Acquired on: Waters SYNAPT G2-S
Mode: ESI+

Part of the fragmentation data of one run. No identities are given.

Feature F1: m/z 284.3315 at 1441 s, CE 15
	96.0909[3]
	96.9279[4]
	98.0612[2]
	105.0731[3]
	148.9612[4]
	149.0564[3]
	160.0923[1]
	174.0941[6]
	202.1100[3]
	213.0381[3]
	220.9591[3]
	240.2311[3]
	255.0407[2]
	256.1633[1]
	268.2985[1]
	272.1101[1]
	284.3305[100]

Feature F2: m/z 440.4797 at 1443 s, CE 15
	91.0911[8]
	99.0081[33]
	99.1385[6]
	119.0715[16]
	149.0264[11]
	149.0598[6]
	160.1134[19]
	173.0607[18]
	180.9753[8]
	180.9834[8]
	226.2534[8]
	238.1247[7]
	240.2363[9]
	240.2677[95]
	244.2569[10]
	244.8293[6]
	267.2083[12]
	269.1987[9]
	269.2313[6]
	271.1705[9]
	324.3252[8]
	328.2937[6]
	332.2813[9]
	337.2939[12]
	338.7744[10]
	339.3099[12]
	342.6736[6]
	364.0769[12]
	372.2209[7]
	373.2401[10]
	407.3407[7]
	407.4026[11]
	416.4910[7]
	422.4830[10]
	425.8381[8]
	440.4807[100]

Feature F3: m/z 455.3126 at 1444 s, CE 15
	84.0669[15]
	85.0637[9]
	87.0448[15]
	88.9357[21]
	135.0432[14]
	135.0792[7]
	142.0662[12]
	160.0116[8]
	174.0950[14]
	175.0161[27]
	211.9620[12]
	212.2422[12]
	213.1026[11]
	234.1137[12]
	254.1547[12]
	254.2467[12]
	275.8501[6]
	277.8945[36]
	298.1808[6]
	299.1840[7]
	303.7833[18]
	315.7950[9]
	321.8682[15]
	341.2249[9]
	352.2793[13]
	366.4048[12]
	366.4122[8]
	368.1343[8]
	369.4143[9]
	369.6662[10]
	388.2053[7]
	399.4704[26]
	422.3259[6]
	436.2930[6]
	455.3084[100]
	455.3190[95]

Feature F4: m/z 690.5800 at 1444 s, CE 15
	79.0545[28]
	81.0724[32]
	105.0716[24]
	119.0886[25]
	123.1161[26]
	135.1221[23]
	141.0963[23]
	147.1197[33]
	151.0745[30]
	151.9851[27]
	152.1510[26]
	153.0903[57]
	163.9553[23]
	164.0846[36]
	164.1512[25]
	173.1333[27]
	177.0894[62]
	184.0695[24]
	185.0958[25]
	187.1120[24]
	191.1071[100]
	193.1218[30]
	205.1228[52]
	219.1331[45]
	220.1391[26]
	223.1133[30]
	227.2035[48]
	344.2942[27]
	364.3047[23]
	414.3085[27]
	453.3258[29]
	492.2472[26]
	521.4404[27]
	628.6837[30]
	629.8199[25]
	670.3594[25]

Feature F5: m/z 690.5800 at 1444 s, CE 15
	93.0684[22]
	95.0852[24]
	109.1001[19]
	135.0823[27]
	135.1167[23]
	136.1214[27]
	137.1341[32]
	138.0707[22]
	149.1358[22]
	151.0687[24]
	151.0744[63]
	153.0941[29]
	159.0810[20]
	167.1066[19]
	177.0908[100]
	189.1297[26]
	190.1316[17]
	191.1069[79]
	191.1776[23]
	193.1216[17]
	199.1132[27]
	203.1051[42]
	205.1258[25]
	263.2339[19]
	345.0086[19]
	345.0647[19]
	395.2906[18]
	408.3683[22]
	409.3130[18]
	453.3257[20]
	454.3306[17]
	467.3507[20]
	538.6073[19]
	549.4338[18]
	618.1738[28]
	673.5392[38]

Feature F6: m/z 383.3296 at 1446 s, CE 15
	61.0562[13]
	84.9579[21]
	93.0715[12]
	98.9634[15]
	118.0815[13]
	133.0788[50]
	141.0713[100]
	147.1222[40]
	156.8898[30]
	159.1194[21]
	169.1016[16]
	178.0856[20]
	184.1230[38]
	186.1365[13]
	188.1117[14]
	188.9530[16]
	198.1124[25]
	208.1390[21]
	210.1048[21]
	214.1384[16]
	214.9157[26]
	215.0865[22]
	225.1820[13]
	243.1732[35]
	266.9923[54]
	281.9250[12]
	284.2588[13]
	297.2714[18]
	327.0674[15]
	355.0683[25]
	364.1944[18]
	365.3214[22]
	383.3307[80]

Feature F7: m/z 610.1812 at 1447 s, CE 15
	60.9546[13]
	73.0455[27]
	98.0933[16]
	135.1200[13]
	147.0668[30]
	150.0421[12]
	207.0330[22]
	215.2496[14]
	221.0816[54]
	250.9672[19]
	266.9987[100]
	267.9989[36]
	282.0512[53]
	283.0457[18]
	288.9744[14]
	306.7378[17]
	348.3163[12]
	355.0673[55]
	355.0778[24]
	356.0667[33]
	356.0728[18]
	357.0694[20]
	357.4336[17]
	379.2045[17]
	400.9788[20]
	403.6598[13]
	408.4140[23]
	430.9467[12]
	506.5855[12]
	510.0251[15]
	519.4236[16]
	520.7967[17]
	527.4863[16]
	552.8000[13]
	555.4190[13]
	593.3510[26]

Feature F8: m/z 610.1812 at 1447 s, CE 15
	73.0471[12]
	95.0879[14]
	147.0654[36]
	148.0645[11]
	149.0454[16]
	221.0826[38]
	221.0885[24]
	265.0216[24]
	266.9926[26]
	267.0002[60]
	268.0034[12]
	268.9951[19]
	281.0529[35]
	282.0475[25]
	283.0460[12]
	308.2919[11]
	309.2814[20]
	326.9610[13]
	326.9691[22]
	330.9577[13]
	336.3934[11]
	355.0647[95]
	355.0720[100]
	356.0686[27]
	357.0714[28]
	357.8214[11]
	400.9834[17]
	409.1539[10]
	423.2829[14]
	447.4264[11]
	458.4546[10]
	489.9678[15]
	499.2434[14]
	537.2587[11]
	545.2235[11]
	574.3824[12]

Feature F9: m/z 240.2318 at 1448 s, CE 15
	60.0282[19]
	63.9895[14]
	74.0695[18]
	87.0813[20]
	92.8785[23]
	93.0328[16]
	93.0686[12]
	94.0079[12]
	99.9553[13]
	102.1059[23]
	102.1206[37]
	104.0607[18]
	104.9106[14]
	109.0864[18]
	109.0999[32]
	110.0159[18]
	133.9209[26]
	137.8241[15]
	138.9871[13]
	141.0657[42]
	143.0500[26]
	149.0972[11]
	163.9887[30]
	168.9606[27]
	174.0762[11]
	180.0978[32]
	180.7789[13]
	183.1249[14]
	199.9260[15]
	201.1097[22]
	208.9803[30]
	221.1014[17]
	221.7767[33]
	231.2036[27]
	237.8973[17]
	240.2315[100]

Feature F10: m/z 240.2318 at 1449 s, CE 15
	67.0541[72]
	88.9533[61]
	91.0556[67]
	94.9046[39]
	95.0854[72]
	104.0830[58]
	123.1180[42]
	137.0704[83]
	185.1004[100]
	211.0577[44]
	226.0847[53]

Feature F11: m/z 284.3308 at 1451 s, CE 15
	100.9102[2]
	135.1047[2]
	160.9358[4]
	163.0578[2]
	181.0831[1]
	192.7697[2]
	192.8878[2]
	197.0957[1]
	204.0626[1]
	207.7849[2]
	212.2323[2]
	214.8835[3]
	284.3304[100]

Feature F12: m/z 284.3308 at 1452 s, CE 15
	71.0847[2]
	95.0902[1]
	136.0766[4]
	136.1163[1]
	140.9147[2]
	160.9718[4]
	163.0053[2]
	165.0653[2]
	171.9877[2]
	175.0623[2]
	182.1026[4]
	184.0345[3]
	188.0709[3]
	193.9820[1]
	211.0594[2]
	228.0543[2]
	238.1811[2]
	239.2908[1]
	251.9700[2]
	252.0487[4]
	284.3320[100]

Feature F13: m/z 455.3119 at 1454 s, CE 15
	51.8998[15]
	62.9934[11]
	119.9872[21]
	120.0126[11]
	149.1582[14]
	165.0935[15]
	198.9743[16]
	212.2392[22]
	214.9155[12]
	221.1292[16]
	240.2634[11]
	242.1046[19]
	269.0599[16]
	291.7799[11]
	291.9682[11]
	293.1242[16]
	309.8699[14]
	315.7354[12]
	331.8210[11]
	348.6895[17]
	351.2857[11]
	355.0775[11]
	359.6698[29]
	365.0979[25]
	366.4088[14]
	366.4165[20]
	375.3108[12]
	379.6707[13]
	395.0948[14]
	396.4763[18]
	396.8939[14]
	402.3923[14]
	408.3523[19]
	415.0207[17]
	430.1048[15]
	455.3116[100]

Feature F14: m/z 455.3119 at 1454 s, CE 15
	91.0566[8]
	109.9019[23]
	109.9827[11]
	111.0463[11]
	111.0614[11]
	121.0394[17]
	141.0739[9]
	149.1439[17]
	156.0385[21]
	159.1275[15]
	175.0122[17]
	212.2388[22]
	230.1513[21]
	259.0385[10]
	260.1244[41]
	313.7824[16]
	322.7967[20]
	352.0124[21]
	366.4088[90]
	369.9398[18]
	373.2577[14]
	388.4766[17]
	397.9522[17]
	401.2702[11]
	410.2282[11]
	428.0251[13]
	441.8500[11]
	455.3098[100]

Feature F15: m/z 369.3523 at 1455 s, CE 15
	55.0571[36]
	73.0472[21]
	91.0572[15]
	93.1282[13]
	95.0855[24]
	99.0440[14]
	105.0707[16]
	123.1155[24]
	125.0538[16]
	133.1003[17]
	135.1140[14]
	141.9912[22]
	147.1172[24]
	159.1167[15]
	160.1199[16]
	161.1309[18]
	161.1347[16]
	173.0958[13]
	174.1143[13]
	182.8918[15]
	187.1473[13]
	199.9153[16]
	200.0929[14]
	215.1826[22]
	239.1504[23]
	247.2414[18]
	250.9655[18]
	252.9749[15]
	265.1322[13]
	268.2625[100]
	269.2654[24]
	277.9354[12]
	288.0790[14]
	301.7943[18]
	333.3847[22]
	361.1812[17]

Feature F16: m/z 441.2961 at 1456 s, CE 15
	75.0476[8]
	98.9479[11]
	137.0560[10]
	143.1163[12]
	147.0658[10]
	149.0585[8]
	149.9100[7]
	162.9731[5]
	165.0825[13]
	173.1350[9]
	175.0144[10]
	196.8076[9]
	222.9400[5]
	223.2220[10]
	240.2650[9]
	241.2751[5]
	258.9688[7]
	274.1744[8]
	305.6940[7]
	309.2722[9]
	315.1583[12]
	324.9443[8]
	327.0772[6]
	335.1535[8]
	339.3056[5]
	347.2300[6]
	349.9025[5]
	354.2576[6]
	361.2325[5]
	366.1489[8]
	377.1240[10]
	406.2679[12]
	420.3247[7]
	421.4281[6]
	425.8760[9]
	441.2934[100]

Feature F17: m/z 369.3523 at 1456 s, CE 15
	79.0529[10]
	82.0729[10]
	95.0599[17]
	96.0867[10]
	105.0709[9]
	109.1014[12]
	119.0869[16]
	130.0395[8]
	133.1019[10]
	139.0889[12]
	142.0726[9]
	146.1041[7]
	147.1160[23]
	149.1174[14]
	173.1305[7]
	175.1523[6]
	181.0328[6]
	195.0909[7]
	201.1645[6]
	203.1753[7]
	222.9374[8]
	228.8837[5]
	236.9582[24]
	245.2234[10]
	247.2444[7]
	250.1828[8]
	268.1862[14]
	268.1956[15]
	268.2652[100]
	297.1039[7]
	301.2933[7]
	307.2301[10]
	310.3120[8]
	322.9304[10]
	343.9139[5]
	369.3503[25]

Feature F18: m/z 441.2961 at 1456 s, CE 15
	55.0553[24]
	101.0228[26]
	120.0831[14]
	154.0791[32]
	175.0190[26]
	179.8041[17]
	207.0337[21]
	240.7921[25]
	254.1515[20]
	276.0078[21]
	278.2443[25]
	324.9853[15]
	338.3062[12]
	341.0149[21]
	362.1954[18]
	370.3388[19]
	377.9564[14]
	405.1454[19]
	417.4205[26]
	423.2483[19]
	441.2907[59]
	441.2987[100]

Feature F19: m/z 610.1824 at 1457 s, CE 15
	95.9650[11]
	129.1637[8]
	147.0681[8]
	194.1724[9]
	221.0840[80]
	246.7713[8]
	249.2614[8]
	249.8648[13]
	250.9638[8]
	266.9937[40]
	267.0021[45]
	267.9979[20]
	277.1884[8]
	281.0538[43]
	283.2592[11]
	295.0948[11]
	324.3222[9]
	348.8665[10]
	355.0685[100]
	355.0776[39]
	356.0717[38]
	367.9118[11]
	389.2847[18]
	400.9876[19]
	402.9816[15]
	444.1782[9]
	455.8373[12]
	467.3094[12]
	500.7346[8]
	506.1673[12]
	510.0055[8]
	523.2087[11]
	540.5330[9]
	541.9257[9]
	571.4456[10]
	601.6152[8]

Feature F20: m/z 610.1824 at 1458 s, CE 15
	147.0669[22]
	187.0698[10]
	207.0338[11]
	221.0835[26]
	223.0840[16]
	241.1651[14]
	250.9671[21]
	265.0180[10]
	266.9958[33]
	267.0021[32]
	267.9961[20]
	281.0459[31]
	281.0545[35]
	282.0555[26]
	283.0533[14]
	283.2612[15]
	288.8965[10]
	300.0602[12]
	309.2808[10]
	326.9765[11]
	355.0657[48]
	355.0731[100]
	356.0701[45]
	357.0641[22]
	358.0645[14]
	358.2245[10]
	365.2025[12]
	400.2231[11]
	402.9720[10]
	403.9928[9]
	489.0490[10]
	558.8306[13]
	577.5939[11]
	598.4053[18]
	610.1766[10]
	610.1902[20]

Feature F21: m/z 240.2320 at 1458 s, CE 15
	63.0402[33]
	67.8840[31]
	83.0872[64]
	84.0319[19]
	85.1001[55]
	93.8630[21]
	94.9052[24]
	95.0847[75]
	103.9627[37]
	130.8948[35]
	141.0693[21]
	147.1197[22]
	150.0247[19]
	154.8492[22]
	163.1113[43]
	165.2076[29]
	171.0700[24]
	175.9774[33]
	176.0614[26]
	177.9952[31]
	179.2166[28]
	180.2207[21]
	183.8353[35]
	184.1028[29]
	186.0940[29]
	190.1877[60]
	192.9062[26]
	196.7655[21]
	201.9894[28]
	208.0279[22]
	213.0693[19]
	231.7375[25]
	236.7672[21]
	237.8392[51]
	240.2323[100]

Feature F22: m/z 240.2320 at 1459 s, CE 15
	110.8436[16]
	111.8922[23]
	131.0601[21]
	163.0831[14]
	183.1166[22]
	189.1683[14]
	196.0850[17]
	198.1070[21]
	214.0385[15]
	240.2298[100]

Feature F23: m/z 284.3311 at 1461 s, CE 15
	91.0532[2]
	105.0059[2]
	114.9892[4]
	131.0883[2]
	154.0863[2]
	191.0865[5]
	193.0152[2]
	201.1044[2]
	217.7559[3]
	226.1430[2]
	231.1393[6]
	242.1399[2]
	252.9767[1]
	265.7990[2]
	276.8026[7]
	284.3324[100]

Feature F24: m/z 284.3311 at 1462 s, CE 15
	110.0715[3]
	110.9192[3]
	115.1310[5]
	119.0399[6]
	150.1358[4]
	173.0973[2]
	178.9167[4]
	181.0865[6]
	195.0886[4]
	201.7781[4]
	207.0667[2]
	212.9145[3]
	214.8727[2]
	224.0319[4]
	239.0454[8]
	240.2295[6]
	242.1046[2]
	245.1391[3]
	254.7195[3]
	255.1435[4]
	268.0896[6]
	268.0961[5]
	274.9966[4]
	278.7786[4]
	282.3258[3]
	284.3283[100]

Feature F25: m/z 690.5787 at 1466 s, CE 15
	106.0747[26]
	109.1037[46]
	121.1032[28]
	131.0858[27]
	135.1183[32]
	142.8435[27]
	151.0748[92]
	157.0984[28]
	163.1473[47]
	173.0542[27]
	173.0942[38]
	177.0924[100]
	179.1107[27]
	191.1074[83]
	191.1808[26]
	193.1233[36]
	203.1092[48]
	205.1230[28]
	219.1364[46]
	242.2438[29]
	243.8321[38]
	337.7536[29]
	379.2958[26]
	395.2881[27]
	413.3106[40]
	434.6836[27]
	467.3539[38]
	483.3742[30]
	501.7855[27]
	584.1356[28]
	587.1185[27]
	587.5306[29]
	618.3268[28]
	627.6647[38]
	673.5617[46]
	674.5347[27]

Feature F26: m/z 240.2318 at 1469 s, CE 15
	119.0494[14]
	125.0978[11]
	128.0658[11]
	132.0760[15]
	141.0700[16]
	141.8284[15]
	154.0735[10]
	160.0878[8]
	184.0851[14]
	207.9372[19]
	209.0330[12]
	209.0764[15]
	240.2314[100]

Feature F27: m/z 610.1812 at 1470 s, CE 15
	73.0480[35]
	131.0242[10]
	147.0689[10]
	207.0342[16]
	207.8124[10]
	221.0763[11]
	221.0852[28]
	221.0910[12]
	223.0781[13]
	250.9671[10]
	266.9966[100]
	267.0056[21]
	268.0004[11]
	281.0511[79]
	282.0490[18]
	283.0438[12]
	312.1855[16]
	341.0153[15]
	344.7893[15]
	353.3211[13]
	355.0661[72]
	355.0716[34]
	356.0646[62]
	357.0638[13]
	357.0802[13]
	358.8131[12]
	360.7379[12]
	367.2783[15]
	387.1144[12]
	399.0097[10]
	401.9822[16]
	415.0330[20]
	423.6786[16]
	450.8212[10]
	541.3462[11]
	604.0728[35]

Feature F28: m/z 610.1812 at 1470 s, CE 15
	71.0501[14]
	73.0484[19]
	109.0999[9]
	131.0741[8]
	147.0645[7]
	174.0777[11]
	221.0764[9]
	221.0856[49]
	265.0170[10]
	266.9995[79]
	267.9992[15]
	277.2196[10]
	281.0500[75]
	299.0609[13]
	326.9651[23]
	328.9624[8]
	352.9983[13]
	355.0692[100]
	355.0763[27]
	356.0680[61]
	357.0644[12]
	357.0746[21]
	363.0526[12]
	384.9453[9]
	385.9585[7]
	387.8250[13]
	400.9834[19]
	400.9944[9]
	401.9868[12]
	404.3134[8]
	417.0364[7]
	418.2698[11]
	457.3793[7]
	549.7672[8]
	569.6680[16]
	610.1805[14]

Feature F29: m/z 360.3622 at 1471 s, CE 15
	83.0959[53]
	91.0542[63]
	111.8853[26]
	119.0637[42]
	139.9801[28]
	140.9508[78]
	152.8850[32]
	156.9790[53]
	166.1678[47]
	167.8399[31]
	175.0768[33]
	198.0525[43]
	207.9224[26]
	215.0981[29]
	222.0154[38]
	232.9110[27]
	235.0915[34]
	237.1135[30]
	237.2073[31]
	251.7875[26]
	252.9012[31]
	264.7158[26]
	268.2974[96]
	268.8553[42]
	273.1693[29]
	306.1600[28]
	308.6986[30]
	326.3089[26]
	328.9634[37]
	330.2777[52]
	333.2796[30]
	333.7610[34]
	339.9280[38]
	341.9559[26]
	357.8660[33]
	360.3575[100]

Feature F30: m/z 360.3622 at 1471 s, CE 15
	91.0507[15]
	95.0855[19]
	109.1008[15]
	120.9087[11]
	164.0365[11]
	189.1030[20]
	197.9193[19]
	232.1178[39]
	241.1805[13]
	254.9401[16]
	268.3058[100]
	272.1371[35]
	276.1447[12]
	301.1193[11]
	317.7412[25]
	326.9625[10]
	327.9656[10]
	327.9761[27]
	356.2740[12]
	360.3576[80]

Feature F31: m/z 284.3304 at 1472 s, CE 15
	82.9467[5]
	83.0680[3]
	91.0521[3]
	114.0897[2]
	130.0748[2]
	139.0994[3]
	144.0870[2]
	149.0709[3]
	150.0982[2]
	150.9991[2]
	176.8260[2]
	180.9861[2]
	187.1482[3]
	189.0684[4]
	200.1151[2]
	201.8926[4]
	205.0929[2]
	205.1872[2]
	211.1012[2]
	213.9151[2]
	224.9003[2]
	237.0392[2]
	240.2311[2]
	241.0649[2]
	242.0885[2]
	242.1191[5]
	253.9822[2]
	255.0602[2]
	284.3311[100]

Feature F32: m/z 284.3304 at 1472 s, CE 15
	105.0708[2]
	115.0574[2]
	132.0914[7]
	141.0451[4]
	147.1170[3]
	157.0858[2]
	174.0690[2]
	179.0790[2]
	180.0826[2]
	182.9250[3]
	213.0400[2]
	226.1091[3]
	228.0318[4]
	253.0688[3]
	266.1068[4]
	284.3300[100]

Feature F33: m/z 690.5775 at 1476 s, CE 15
	107.0854[28]
	119.0851[28]
	135.0799[91]
	135.1193[32]
	149.1342[41]
	151.0763[88]
	153.0875[50]
	153.0941[37]
	161.0995[22]
	173.0965[29]
	175.1146[33]
	177.0911[49]
	191.1078[100]
	191.1775[25]
	192.1080[36]
	193.1257[22]
	201.1254[25]
	203.1061[37]
	205.1221[49]
	205.1976[36]
	219.1394[34]
	227.2019[46]
	260.3204[29]
	351.2865[31]
	413.3056[25]
	435.9576[22]
	449.7964[31]
	453.3417[28]
	470.2371[39]
	500.9259[30]
	519.6976[22]
	524.1800[27]
	572.2332[26]
	598.2388[25]
	675.5576[22]
	690.5766[22]

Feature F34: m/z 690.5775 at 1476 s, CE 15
	81.0715[36]
	107.0856[32]
	109.1002[40]
	131.0867[41]
	151.0788[42]
	171.1178[31]
	177.0938[96]
	189.0913[23]
	189.1229[27]
	191.1079[100]
	193.1213[36]
	193.1853[28]
	201.1287[39]
	203.1060[23]
	205.1242[54]
	207.1315[27]
	213.1274[24]
	217.1269[27]
	219.1368[21]
	219.8137[58]
	247.2429[33]
	257.1895[31]
	263.2411[33]
	297.1761[25]
	308.9350[21]
	315.1893[25]
	382.8456[23]
	413.2978[33]
	503.9722[22]
	519.2170[28]
	542.1073[23]
	549.9977[44]
	591.4835[41]
	673.5613[37]
	674.5633[22]
	686.7203[31]

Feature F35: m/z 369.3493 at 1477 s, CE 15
	56.9748[9]
	60.0418[6]
	62.0768[16]
	68.9637[15]
	69.9765[9]
	76.9784[10]
	79.0543[20]
	90.0123[6]
	91.0567[9]
	100.8971[6]
	109.1009[12]
	109.9587[6]
	120.9913[9]
	124.8969[7]
	125.9450[8]
	146.1062[6]
	163.1475[9]
	184.9606[14]
	200.0002[14]
	201.1652[7]
	217.9023[10]
	220.2116[7]
	252.9715[7]
	259.2383[8]
	267.9739[14]
	268.1925[8]
	268.2579[31]
	268.2647[100]
	283.2630[7]
	289.0554[6]
	303.9956[11]
	317.8058[8]
	327.1187[9]
	328.2894[14]
	333.7631[9]
	334.2085[7]

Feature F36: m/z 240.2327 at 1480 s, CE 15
	91.0556[59]
	97.1013[40]
	109.1031[49]
	135.0426[51]
	142.0793[36]
	146.9544[24]
	158.1121[44]
	166.0840[32]
	182.9613[51]
	198.0639[29]
	210.1268[25]
	213.0760[76]
	226.1046[25]
	240.2331[100]

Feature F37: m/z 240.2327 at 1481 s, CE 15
	95.0828[35]
	119.0491[51]
	173.0956[38]
	179.0844[20]
	193.9742[46]
	197.0701[26]
	199.0422[27]
	240.2341[100]

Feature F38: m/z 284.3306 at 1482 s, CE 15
	59.0074[1]
	75.9833[2]
	81.0704[2]
	124.8782[2]
	127.0512[3]
	129.0692[2]
	131.0863[3]
	135.0321[3]
	143.0801[2]
	150.8060[2]
	157.1023[2]
	192.0970[1]
	197.2134[2]
	203.1198[2]
	207.9468[3]
	221.2247[1]
	222.9055[3]
	225.0740[2]
	238.1072[3]
	238.2166[2]
	239.0910[2]
	241.0322[2]
	241.0704[2]
	241.2333[2]
	248.8258[4]
	253.0681[2]
	268.2968[3]
	284.3304[100]

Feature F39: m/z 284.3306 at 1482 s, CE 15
	131.0860[3]
	143.0830[2]
	151.0608[2]
	154.0488[1]
	165.9848[2]
	172.2078[2]
	176.1078[2]
	178.0908[3]
	184.0723[2]
	192.1025[3]
	196.0250[2]
	222.8499[2]
	223.0986[2]
	225.9502[2]
	227.2514[2]
	240.2297[1]
	242.1295[2]
	251.1810[2]
	253.1523[2]
	272.1097[1]
	282.1598[2]
	284.3304[100]

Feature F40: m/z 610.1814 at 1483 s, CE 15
	73.0501[10]
	76.9350[8]
	81.0716[9]
	101.9669[8]
	147.0663[39]
	149.0442[10]
	179.8017[14]
	184.0316[8]
	221.0877[22]
	222.2207[8]
	266.9963[28]
	267.0040[36]
	268.0030[8]
	268.9997[12]
	281.0504[60]
	282.0501[12]
	330.9778[7]
	342.3941[8]
	355.0700[100]
	356.0695[34]
	357.0643[29]
	357.0743[15]
	371.4120[15]
	387.1093[15]
	388.9333[7]
	400.9843[18]
	401.9841[10]
	402.9855[12]
	403.4259[8]
	415.0319[11]
	422.7639[16]
	459.2737[8]
	491.5021[9]
	498.2854[7]
	550.6077[13]
	596.2332[11]
